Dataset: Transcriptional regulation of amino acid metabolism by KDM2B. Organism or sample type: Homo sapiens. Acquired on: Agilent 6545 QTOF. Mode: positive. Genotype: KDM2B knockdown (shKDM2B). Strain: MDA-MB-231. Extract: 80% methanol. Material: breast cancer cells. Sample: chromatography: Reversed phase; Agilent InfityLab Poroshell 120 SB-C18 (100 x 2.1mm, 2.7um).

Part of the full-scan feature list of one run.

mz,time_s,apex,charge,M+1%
231.1702,283,5.0e5,-,-
274.1756,283,2.3e5,1,11
417.2153,285,2.4e5,2,41
483.1218,285,2.4e5,1,23
347.6790,285,2.1e5,2,40
111.0441,285,1.8e5,-,-
134.9963,285,8.8e5,-,-
538.2512,285,1.7e5,1,31
290.1708,286,3.6e5,-,-
239.1053,288,3.6e5,1,11
203.1387,288,2.9e5,-,-
208.0636,288,2.5e5,-,-
120.0656,288,2.5e5,-,-
206.1021,290,7.6e5,1,10
496.7275,290,3.4e5,2,49
412.7098,290,1.0e6,2,40
323.0901,293,2.0e5,1,17
260.1599,293,1.4e6,1,12
387.2704,293,4.0e5,1,16
120.0808,293,2.5e5,-,-
504.2649,295,6.8e5,1,27
384.1147,295,1.8e5,1,12
252.6366,296,1.2e6,1,5
234.0790,298,6.7e5,-,-
213.0754,298,2.0e5,-,-
175.9849,299,3.5e5,-,-
197.1282,299,3.0e5,-,-
243.1824,300,3.5e5,2,27
300.8512,300,8.2e5,3,43
450.7734,300,3.6e5,2,56
294.6745,300,3.0e5,-,-
423.1870,300,2.3e5,1,34
436.2281,300,2.0e5,-,-
367.1495,301,1.0e6,1,17
117.0910,301,7.6e5,-,-
245.0585,301,3.9e5,-,-
224.1658,301,3.0e5,-,-
302.1756,301,2.6e5,2,28
393.2132,302,1.7e5,-,-
227.0786,303,1.7e6,1,12
118.0651,303,1.3e6,-,-
144.0806,303,1.2e6,-,-
289.0488,303,6.3e5,-,-
194.1170,303,4.7e5,-,-
305.0220,303,4.6e5,1,13
304.0136,303,4.5e5,-,-
143.0721,303,2.4e5,-,-
431.1682,303,2.1e5,-,-
243.0524,303,1.7e5,-,-
250.1543,303,3.0e5,-,-
237.0864,303,2.8e5,-,-
158.0837,303,2.6e5,-,-
160.0754,303,2.3e5,-,-
203.0809,303,2.1e5,-,-
247.1281,303,1.7e5,-,-
223.1071,304,4.9e5,-,-
221.0918,304,2.1e5,-,-
366.1655,305,2.2e5,-,-
295.1641,308,9.7e5,1,16
113.0598,308,4.3e5,-,-
306.1548,308,2.9e5,2,31
176.0736,309,4.4e5,-,-
231.1701,310,9.2e5,-,-
439.7572,310,3.4e5,2,50
165.1119,310,2.9e5,-,-
586.0074,310,2.7e5,3,80
440.0067,310,2.6e5,-,-
120.0807,311,3.2e5,-,-
204.1226,311,2.7e5,-,-
129.0545,311,1.8e5,-,-
428.7468,312,6.4e5,2,41
338.2042,313,1.0e6,3,51
506.8037,313,3.5e5,2,51
200.0915,313,3.4e5,-,-
392.1478,313,1.7e5,1,17
347.1923,313,7.5e5,1,12
173.0285,313,7.3e5,-,-
234.0793,314,4.9e5,-,-
86.0605,314,3.5e5,-,-
307.1314,315,2.5e5,1,17
911.3869,315,2.0e5,2,90
270.1683,315,1.8e5,2,22
279.1368,315,2.2e5,-,-
319.2335,315,1.7e5,-,-
506.2280,316,4.0e5,-,-
202.0858,316,1.7e5,-,-
120.0656,317,2.2e5,-,-
504.2111,317,1.9e5,1,27
247.1434,318,1.9e5,-,-
229.1180,318,4.0e5,-,-
127.0389,319,5.8e5,-,-
264.1439,320,3.6e5,1,12
503.7338,321,3.1e5,2,60
307.1315,321,2.0e5,-,-
190.0527,322,3.6e5,-,-
144.0654,323,1.6e6,-,-
253.1211,323,1.3e6,1,11
277.1177,323,1.1e6,-,-
237.1260,323,8.4e5,1,12
120.0807,323,2.5e5,-,-
117.1023,323,4.6e5,-,-
222.0792,324,1.1e6,1,10
424.2068,324,7.0e5,1,18
272.6416,325,6.1e5,2,35
544.2768,326,3.2e5,1,30
310.1489,326,3.1e5,1,12
403.2186,326,1.9e5,1,22
535.9107,326,1.7e5,3,97
258.6619,327,5.7e5,2,31
293.1123,327,1.9e5,1,21
413.2028,328,2.0e5,1,17
332.1813,328,5.8e5,1,14
302.2064,328,2.6e5,1,12
152.1279,329,6.0e5,-,-
180.1592,329,5.0e5,-,-
229.1543,331,1.9e5,-,-
192.0651,331,1.1e6,1,9
270.1539,331,2.4e5,-,-
177.9803,331,1.8e5,-,-
237.1227,331,1.7e5,-,-
393.1793,332,1.3e6,1,16
204.1011,332,2.9e5,2,15
125.0389,333,2.1e5,-,-
215.0912,334,1.6e5,-,-
239.1484,334,1.6e6,1,10
1094.4461,334,5.5e5,-,-
875.7559,334,4.9e5,-,-
284.2064,334,4.5e5,1,12
875.5585,334,4.2e5,1,14
875.9585,334,3.5e5,-,-
876.1588,334,3.0e5,-,-
1094.9457,334,2.4e5,-,-
262.1642,334,2.1e5,-,-
875.3568,334,2.0e5,1,64
1093.9427,334,1.7e5,-,-
256.1751,335,1.5e6,1,12
279.1369,335,9.3e5,1,11
353.8661,335,6.4e5,3,62
530.2957,335,4.2e5,2,60
1094.1967,335,4.0e5,2,98
390.1868,335,2.2e5,-,-
160.0424,336,1.4e6,-,-
178.0529,336,6.0e5,-,-
195.0794,336,2.2e5,-,-
268.1034,336,2.1e5,-,-
263.1419,336,1.3e6,-,-
250.1278,336,2.0e5,-,-
324.0923,337,1.3e6,1,10
136.0616,337,1.3e6,-,-
338.1081,337,5.4e5,1,13
288.1950,337,3.5e5,-,-
323.0960,337,3.1e5,-,-
315.0948,337,2.5e5,-,-
356.1183,337,2.0e5,1,8
269.0946,338,1.1e6,1,13
478.7533,339,8.6e5,2,50
296.0803,339,9.8e5,1,11
340.0877,339,1.8e5,-,-
486.7506,340,5.3e5,2,51
295.1642,342,3.4e5,-,-
216.1226,343,1.9e5,-,-
319.1390,344,2.0e5,-,-
676.3553,346,7.5e5,2,62
120.0807,346,5.3e5,-,-
451.2407,346,3.2e5,3,71
277.1416,346,2.5e5,2,34
534.1853,346,1.9e5,-,-
276.1434,346,1.7e5,-,-
421.2555,347,5.3e5,1,22
204.1226,348,3.0e5,-,-
333.1553,348,2.8e5,-,-
574.8179,348,2.4e5,2,58
232.1536,349,2.3e5,1,13
382.1604,349,2.1e5,1,26
302.5068,350,3.2e5,3,49
469.7324,350,2.3e5,2,51
157.1334,351,7.7e5,-,-
246.1693,351,4.7e5,1,14
453.2568,351,3.3e5,2,53
524.9566,353,3.3e5,3,79
470.6172,353,2.4e5,3,76
368.2282,354,1.9e5,-,-
103.1312,354,1.7e5,-,-
129.0910,354,6.0e5,-,-
160.1331,354,5.6e5,-,-
217.0970,354,3.9e5,-,-
180.1356,354,3.2e5,2,23
359.2644,354,2.5e5,1,18
218.1382,355,2.6e5,-,-
120.0655,355,1.9e5,-,-
265.1538,357,2.9e5,-,-
302.1591,357,2.3e5,-,-
345.8617,357,2.2e5,3,65
596.9832,358,3.0e5,3,78
247.0745,358,2.9e5,-,-
250.6809,358,1.9e5,2,26
136.9893,359,9.7e5,-,-
457.2528,359,4.2e5,2,40
166.9847,359,4.2e5,-,-
185.9738,359,3.0e5,-,-
